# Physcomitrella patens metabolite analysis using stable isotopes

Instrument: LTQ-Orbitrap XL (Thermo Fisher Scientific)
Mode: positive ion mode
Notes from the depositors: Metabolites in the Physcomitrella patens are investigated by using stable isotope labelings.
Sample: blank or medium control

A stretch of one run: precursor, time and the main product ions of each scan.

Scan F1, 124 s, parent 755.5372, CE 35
```text
481.7228|0.099
501.5895|0.229
695.3937|0.198
696.0518|0.410
708.8961|0.216
712.7480|0.193
713.3800|0.410
714.1081|1.000
730.5211|0.144
731.5722|0.226
732.4938|0.173
734.7813|0.145
736.8513|0.225
739.9953|0.084
```

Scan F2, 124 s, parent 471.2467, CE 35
```text
173.0345|0.113
218.0342|0.323
228.1929|0.078
229.0281|0.336
241.9728|0.084
243.0255|0.304
270.0667|0.089
284.1068|0.072
425.1559|0.170
429.4106|0.108
430.0308|1.000
430.9860|0.078
447.1722|0.199
447.9250|0.088
```

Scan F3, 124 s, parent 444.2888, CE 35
```text
151.0793|0.033
401.4434|0.111
402.4699|0.338
403.2666|1.000
419.2079|0.034
420.2385|0.173
421.1676|0.480
```

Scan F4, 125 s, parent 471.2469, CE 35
```text
177.0054|0.121
195.0093|0.025
215.9847|0.036
217.9849|0.689
233.9712|0.021
384.1571|0.051
425.1413|0.020
428.0129|0.044
429.8631|1.000
430.9304|0.037
446.0579|0.024
447.3195|0.224
```

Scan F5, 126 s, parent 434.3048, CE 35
```text
414.1560|0.023
416.2714|1.000
```

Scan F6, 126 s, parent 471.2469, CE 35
```text
172.9808|0.143
217.9452|0.331
227.9933|0.085
229.0103|0.473
230.1167|0.088
242.0710|0.097
242.9971|0.385
256.0565|0.107
256.9839|0.103
270.1088|0.101
425.1838|0.269
429.9902|1.000
431.0984|0.089
447.5112|0.216
```

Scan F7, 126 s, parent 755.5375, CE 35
```text
443.9179|0.100
500.3292|0.099
501.9415|0.416
694.8196|0.127
695.6843|0.262
696.2897|0.312
708.9407|0.171
713.3091|0.722
714.1989|1.000
731.4724|0.226
734.0289|0.091
736.5046|0.261
737.3250|0.171
739.7473|0.222
```

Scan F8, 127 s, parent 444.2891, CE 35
```text
150.9730|0.039
401.2360|0.080
402.3306|0.349
403.2777|1.000
418.9863|0.036
420.2472|0.206
421.1787|0.481
```

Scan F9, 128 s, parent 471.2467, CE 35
```text
176.9713|0.115
195.0418|0.027
216.0141|0.028
217.9550|0.646
220.0490|0.022
233.8656|0.023
384.1502|0.058
424.8858|0.025
427.9693|0.040
429.9059|1.000
430.9820|0.023
446.5168|0.102
```

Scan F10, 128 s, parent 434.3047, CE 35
```text
414.4204|0.020
416.2633|1.000
```

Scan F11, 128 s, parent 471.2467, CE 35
```text
173.0022|0.132
217.9728|0.334
228.1578|0.090
229.1075|0.522
242.1155|0.111
243.0733|0.367
256.0827|0.095
270.0866|0.099
284.0248|0.084
425.1219|0.285
429.3994|0.117
430.0361|1.000
431.1034|0.112
447.4182|0.206
```

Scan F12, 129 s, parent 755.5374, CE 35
```text
499.8632|0.123
501.8797|0.260
667.2515|0.083
695.9688|0.405
708.9241|0.239
713.2787|0.598
714.1341|1.000
719.9009|0.107
731.0886|0.140
731.7690|0.129
734.7511|0.100
736.8848|0.107
738.4933|0.101
740.0043|0.117
```

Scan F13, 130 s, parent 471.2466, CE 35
```text
176.9795|0.130
194.9819|0.032
215.9861|0.040
217.9709|0.831
233.8628|0.026
247.7741|0.026
384.0538|0.090
415.2113|0.026
425.0856|0.030
428.0388|0.051
429.3576|0.210
429.9983|1.000
446.6869|0.201
447.7140|0.134
```

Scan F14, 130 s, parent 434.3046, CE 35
```text
416.3058|1.000
```

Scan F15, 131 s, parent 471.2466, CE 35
```text
173.0005|0.097
218.0035|0.302
228.2371|0.070
229.0549|0.340
230.0039|0.081
242.2695|0.110
243.0934|0.270
257.0802|0.075
270.1497|0.082
425.1403|0.204
429.9312|1.000
430.9559|0.141
447.1509|0.127
447.9089|0.082
```

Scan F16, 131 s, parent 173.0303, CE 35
```text
132.0772|1.000
149.9317|0.021
```

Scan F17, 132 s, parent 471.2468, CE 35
```text
176.9932|0.135
195.0000|0.026
215.9550|0.043
217.9985|0.850
220.0664|0.023
229.1283|0.027
247.8759|0.022
384.2616|0.068
415.3678|0.024
425.0684|0.029
428.0410|0.053
429.3404|0.218
430.0249|1.000
446.4626|0.127
```

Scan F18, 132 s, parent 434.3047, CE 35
```text
416.2488|1.000
```

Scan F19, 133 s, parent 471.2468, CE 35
```text
172.9470|0.201
218.0059|0.568
218.9800|0.186
228.2892|0.171
229.0184|0.554
230.0074|0.160
243.0544|0.545
244.0249|0.139
257.0348|0.153
270.1040|0.155
425.1476|0.365
429.9249|0.927
431.0264|1.000
447.4553|0.161
```

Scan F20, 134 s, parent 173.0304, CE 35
```text
127.0262|0.021
132.0311|1.000
149.8770|0.036
```

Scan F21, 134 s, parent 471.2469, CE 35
```text
177.0576|0.156
195.0227|0.041
215.9965|0.042
217.9355|0.975
228.8413|0.045
384.1994|0.072
424.9786|0.048
427.9852|0.055
429.3940|0.309
430.0414|1.000
430.9607|0.044
445.9529|0.036
446.8331|0.181
447.6841|0.188
```

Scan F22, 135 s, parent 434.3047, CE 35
```text
414.6884|0.020
416.2506|1.000
```

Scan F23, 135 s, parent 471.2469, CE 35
```text
173.0367|0.168
217.9472|0.349
229.0286|0.504
242.1384|0.106
243.0738|0.441
256.0270|0.091
257.0493|0.106
270.0675|0.135
271.0349|0.112
425.1392|0.315
429.9945|1.000
431.0500|0.174
446.8062|0.123
447.7587|0.163
```

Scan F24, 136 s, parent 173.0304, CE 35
```text
132.0845|1.000
149.9849|0.022
```

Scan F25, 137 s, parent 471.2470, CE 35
```text
176.9904|0.132
194.9600|0.028
215.9995|0.049
217.9817|0.821
229.1317|0.030
243.0508|0.024
384.0745|0.077
425.0750|0.032
428.0453|0.059
429.2979|0.196
429.9800|1.000
431.0253|0.041
445.9412|0.025
447.3006|0.315
```

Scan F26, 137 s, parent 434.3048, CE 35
```text
416.2810|1.000
```

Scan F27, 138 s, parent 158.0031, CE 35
```text
107.0506|0.232
117.0573|1.000
```

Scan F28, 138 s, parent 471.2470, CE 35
```text
172.9721|0.163
217.9459|0.437
219.0063|0.175
228.1907|0.132
229.0066|0.457
230.0539|0.134
243.0252|0.482
244.1104|0.112
270.1581|0.133
425.2601|0.238
430.0099|0.612
431.0310|1.000
447.4793|0.173
448.1761|0.100
```

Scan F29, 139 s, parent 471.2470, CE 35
```text
177.0342|0.131
194.9787|0.039
215.9718|0.038
217.9581|0.888
233.9004|0.032
384.2621|0.074
424.9797|0.031
427.9589|0.051
429.3433|0.262
430.0081|1.000
431.0261|0.046
445.7175|0.052
446.7796|0.139
447.6560|0.186
```

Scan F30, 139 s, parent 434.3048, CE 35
```text
415.7225|0.195
416.3482|1.000
```

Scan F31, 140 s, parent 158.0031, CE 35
```text
107.0610|0.244
117.0480|1.000
```

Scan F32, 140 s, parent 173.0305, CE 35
```text
132.0791|1.000
149.8818|0.029
```

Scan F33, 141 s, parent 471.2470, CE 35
```text
177.0524|0.140
195.0207|0.032
216.0199|0.042
217.9486|0.933
229.0411|0.026
261.7506|0.025
384.2556|0.068
425.0092|0.043
427.9776|0.074
429.3331|0.214
430.0211|1.000
430.9843|0.044
446.4329|0.102
447.5356|0.278
```

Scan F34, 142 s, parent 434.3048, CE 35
```text
414.4411|0.021
415.5067|0.164
416.3527|1.000
```

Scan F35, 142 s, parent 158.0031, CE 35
```text
107.0377|0.267
117.0083|1.000
```

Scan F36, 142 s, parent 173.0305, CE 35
```text
132.1054|1.000
149.9211|0.022
```

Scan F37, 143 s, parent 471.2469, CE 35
```text
177.0932|0.135
194.9831|0.037
215.9780|0.052
218.0130|0.918
219.9792|0.029
229.0276|0.043
233.8235|0.030
384.1946|0.083
424.8415|0.046
428.0036|0.065
429.3716|0.325
430.0927|1.000
446.7798|0.180
447.7217|0.178
```

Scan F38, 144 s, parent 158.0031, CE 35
```text
107.0193|0.238
117.0165|1.000
```

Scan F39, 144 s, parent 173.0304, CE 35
```text
132.0589|1.000
149.9313|0.027
```

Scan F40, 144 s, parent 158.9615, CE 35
```text
97.0095|1.000
101.0663|0.031
107.0575|0.168
114.9908|0.181
117.0417|0.724
118.0195|0.092
128.9824|0.073
```

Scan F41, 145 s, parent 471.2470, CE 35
```text
176.9461|0.132
194.9098|0.028
215.9798|0.052
217.9783|0.884
229.0811|0.035
243.0482|0.032
384.0362|0.088
424.9743|0.040
427.9857|0.060
429.3718|0.289
430.0755|1.000
445.7312|0.039
446.7588|0.148
447.6794|0.195
```

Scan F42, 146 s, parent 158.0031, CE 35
```text
107.0610|0.236
117.0312|1.000
```

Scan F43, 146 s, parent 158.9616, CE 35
```text
97.0365|1.000
101.0352|0.029
107.0190|0.152
115.0330|0.168
117.0099|0.606
118.0462|0.094
128.9632|0.070
138.0901|0.020
```

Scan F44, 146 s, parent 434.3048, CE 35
```text
414.2210|0.020
416.3465|1.000
```

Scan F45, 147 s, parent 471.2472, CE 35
```text
176.9342|0.132
216.0817|0.043
217.9508|0.853
229.0315|0.034
384.1101|0.075
425.0215|0.037
427.9931|0.057
429.3442|0.247
430.0155|1.000
431.0871|0.044
445.3519|0.035
446.1103|0.038
446.7125|0.091
447.5060|0.220
```

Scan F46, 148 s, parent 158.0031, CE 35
```text
107.0479|0.234
116.9788|1.000
```

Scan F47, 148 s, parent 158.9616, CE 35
```text
97.0685|1.000
100.9677|0.032
107.0396|0.132
115.0281|0.180
117.0485|0.530
118.0443|0.098
128.9867|0.076
```

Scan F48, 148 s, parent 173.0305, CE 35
```text
90.0783|0.023
114.1241|0.033
122.0502|0.028
126.9917|0.583
129.1670|0.105
133.0821|0.046
138.1033|0.026
143.0103|0.518
144.9889|0.042
150.0076|1.000
155.0579|0.049
```

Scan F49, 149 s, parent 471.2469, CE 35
```text
176.9875|0.139
195.0325|0.027
216.0592|0.054
217.9511|0.842
229.0894|0.034
247.7477|0.030
384.1936|0.063
425.0251|0.041
428.0265|0.046
429.2468|0.181
430.0039|1.000
431.0187|0.060
446.7242|0.257
447.8122|0.146
```

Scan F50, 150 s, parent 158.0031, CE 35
```text
107.0352|0.246
117.0083|1.000
```

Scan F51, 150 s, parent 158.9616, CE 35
```text
97.0389|1.000
100.9697|0.029
107.0690|0.150
115.0053|0.171
117.0554|0.622
118.0934|0.086
128.9782|0.074
```

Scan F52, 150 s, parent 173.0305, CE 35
```text
127.0354|0.024
132.0338|1.000
149.8687|0.033
```

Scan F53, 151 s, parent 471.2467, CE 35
```text
177.0109|0.118
194.9598|0.029
216.0441|0.032
217.9553|0.736
229.0758|0.039
243.0757|0.026
384.0231|0.069
425.0991|0.045
428.0444|0.053
429.9136|1.000
430.9667|0.039
446.5075|0.146
```

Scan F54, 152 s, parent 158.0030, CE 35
```text
107.0426|0.253
117.0369|1.000
```

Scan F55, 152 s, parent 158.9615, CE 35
```text
97.0358|1.000
100.9749|0.031
107.0533|0.225
115.0496|0.171
117.0150|0.927
118.0129|0.096
129.0145|0.065
```

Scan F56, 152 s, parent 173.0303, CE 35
```text
127.0393|0.020
132.0626|1.000
149.9015|0.026
```

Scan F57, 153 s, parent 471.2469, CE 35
```text
176.9758|0.136
194.9593|0.038
215.9823|0.047
217.9339|0.906
219.9767|0.030
229.0632|0.043
233.9654|0.026
243.1095|0.034
384.1915|0.089
428.0282|0.061
429.3536|0.302
430.0734|1.000
445.7734|0.035
446.7589|0.175
```

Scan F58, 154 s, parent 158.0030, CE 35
```text
107.0613|0.253
117.0046|1.000
```

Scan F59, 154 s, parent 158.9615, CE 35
```text
97.0428|1.000
101.0446|0.027
107.0617|0.192
115.1369|0.161
117.0083|0.779
118.0345|0.096
129.0455|0.068
```

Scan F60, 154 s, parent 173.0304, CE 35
```text
132.0435|1.000
149.9906|0.024
```

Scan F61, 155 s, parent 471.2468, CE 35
```text
176.9700|0.107
195.0597|0.030
216.0270|0.036
217.9990|0.755
220.0516|0.025
229.0581|0.035
243.0392|0.029
384.1737|0.058
415.2289|0.023
424.9057|0.042
428.3087|0.051
429.9180|1.000
431.0039|0.035
446.5306|0.133
```

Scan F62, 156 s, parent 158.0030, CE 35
```text
107.0300|0.260
117.0446|1.000
```

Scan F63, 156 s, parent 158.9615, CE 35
```text
97.0180|1.000
107.0717|0.212
115.0917|0.179
117.0321|0.859
117.9939|0.096
128.9802|0.057
```

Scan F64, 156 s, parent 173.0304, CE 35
```text
132.0787|1.000
149.9877|0.027
```

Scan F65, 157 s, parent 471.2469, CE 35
```text
177.0044|0.158
194.9694|0.040
216.0742|0.051
217.9784|0.973
229.0297|0.040
243.0506|0.035
384.0809|0.085
428.0887|0.062
429.3773|0.338
430.0599|1.000
431.0780|0.043
446.1006|0.042
447.0367|0.286
447.8823|0.112
```

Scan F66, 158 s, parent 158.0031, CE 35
```text
107.0191|0.241
117.0211|1.000
```

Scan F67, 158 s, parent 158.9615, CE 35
```text
97.0681|1.000
100.9801|0.025
107.0304|0.171
115.0369|0.165
117.0050|0.690
118.0337|0.097
129.0057|0.069
```

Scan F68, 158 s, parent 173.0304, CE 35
```text
132.0179|1.000
150.0542|0.020
```

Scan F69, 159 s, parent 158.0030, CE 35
```text
95.0082|0.041
97.0344|0.518
107.0176|0.238
114.1323|0.024
115.0328|0.095
117.0259|1.000
118.0219|0.057
129.0384|0.038
```

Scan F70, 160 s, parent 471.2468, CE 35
```text
173.1181|0.021
176.9475|0.107
195.0109|0.025
217.9904|0.593
220.0800|0.031
229.0725|0.077
243.0709|0.051
247.7613|0.023
270.0993|0.022
384.1408|0.061
415.3353|0.022
425.2033|0.051
429.9724|1.000
447.2685|0.270
```

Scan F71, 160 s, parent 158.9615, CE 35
```text
97.0343|1.000
101.0796|0.022
107.0520|0.201
115.0461|0.163
117.0388|0.854
118.0271|0.087
128.9919|0.072
```

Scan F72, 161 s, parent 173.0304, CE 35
```text
132.1050|1.000
150.0971|0.023
```

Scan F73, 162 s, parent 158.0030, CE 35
```text
95.0033|0.039
97.0751|0.500
107.0035|0.251
115.0174|0.089
117.0387|1.000
118.0135|0.049
129.0849|0.037
```

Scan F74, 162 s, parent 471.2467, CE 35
```text
176.9721|0.102
194.9884|0.028
217.9825|0.606
220.0698|0.023
229.0691|0.068
233.8291|0.028
243.0459|0.049
261.7702|0.032
384.2513|0.057
425.0246|0.044
429.9443|1.000
446.0470|0.043
446.8331|0.051
447.6871|0.193
```

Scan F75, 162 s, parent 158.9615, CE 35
```text
97.0414|1.000
100.9464|0.029
107.0493|0.143
114.9555|0.188
117.0204|0.615
118.0558|0.092
129.0370|0.072
```

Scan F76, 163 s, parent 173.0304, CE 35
```text
127.0285|0.020
132.0284|1.000
150.0259|0.027
```

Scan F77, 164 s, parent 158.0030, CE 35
```text
95.0819|0.037
97.0483|0.548
107.0699|0.239
114.1553|0.021
115.1166|0.086
117.0331|1.000
118.1007|0.049
128.9471|0.043
```

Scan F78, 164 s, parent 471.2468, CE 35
```text
173.0000|0.023
176.9463|0.099
194.9621|0.033
217.9501|0.587
229.0387|0.074
233.9282|0.025
243.0855|0.057
247.9723|0.020
384.3099|0.053
415.2650|0.025
425.0728|0.052
429.9612|1.000
446.4394|0.042
447.4665|0.231
```

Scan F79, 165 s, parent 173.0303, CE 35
```text
127.1121|0.021
132.0269|1.000
150.0481|0.029
```

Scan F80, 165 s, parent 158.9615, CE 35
```text
97.0699|1.000
100.9858|0.029
107.0260|0.201
115.0297|0.168
117.0649|0.791
118.1093|0.093
128.9821|0.066
```

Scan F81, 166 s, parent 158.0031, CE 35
```text
97.0473|0.492
101.0008|0.022
106.9807|0.253
114.0781|0.023
115.0655|0.072
117.0549|1.000
118.0308|0.045
129.0527|0.041
```

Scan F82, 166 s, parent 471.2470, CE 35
```text
176.9410|0.106
195.0474|0.029
217.9588|0.576
220.0737|0.023
229.0677|0.060
243.0440|0.054
384.1477|0.044
415.2968|0.030
425.0180|0.048
429.9101|1.000
447.1482|0.289
```

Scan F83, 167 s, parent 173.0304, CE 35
```text
132.0992|1.000
149.8767|0.023
```

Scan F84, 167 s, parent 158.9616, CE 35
```text
97.0345|1.000
101.0503|0.033
107.0561|0.182
115.0096|0.181
117.0067|0.732
117.9980|0.107
128.9740|0.076
```

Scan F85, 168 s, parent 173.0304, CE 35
```text
132.0597|1.000
150.0901|0.022
```

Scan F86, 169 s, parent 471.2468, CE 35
```text
173.0321|0.023
176.9937|0.102
194.9189|0.022
218.0570|0.577
229.0285|0.077
243.0700|0.054
261.9099|0.026
384.0850|0.057
415.2536|0.030
425.1207|0.049
429.9704|1.000
445.6705|0.029
446.8723|0.110
447.7668|0.160
```

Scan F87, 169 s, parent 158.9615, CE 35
```text
97.0478|1.000
101.0240|0.028
107.0595|0.116
115.0128|0.163
117.0173|0.454
117.9870|0.103
129.0114|0.071
138.0605|0.021
```

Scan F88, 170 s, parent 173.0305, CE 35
```text
114.1358|0.033
115.1030|0.094
117.0349|0.029
126.9947|0.721
129.0398|0.078
133.0530|0.063
135.9820|0.028
138.1481|0.028
142.8969|0.600
145.0137|0.074
150.0773|1.000
155.0341|0.092
161.2058|0.056
163.9966|0.024
```

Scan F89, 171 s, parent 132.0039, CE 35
```text
88.0769|1.000
104.0400|0.261
122.0078|0.023
```

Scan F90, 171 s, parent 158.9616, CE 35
```text
97.0508|1.000
101.0413|0.026
107.0522|0.183
114.9401|0.193
117.0386|0.721
118.0814|0.084
129.0287|0.072
```

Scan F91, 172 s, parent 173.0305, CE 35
```text
127.0812|0.021
132.0699|1.000
150.0707|0.024
```
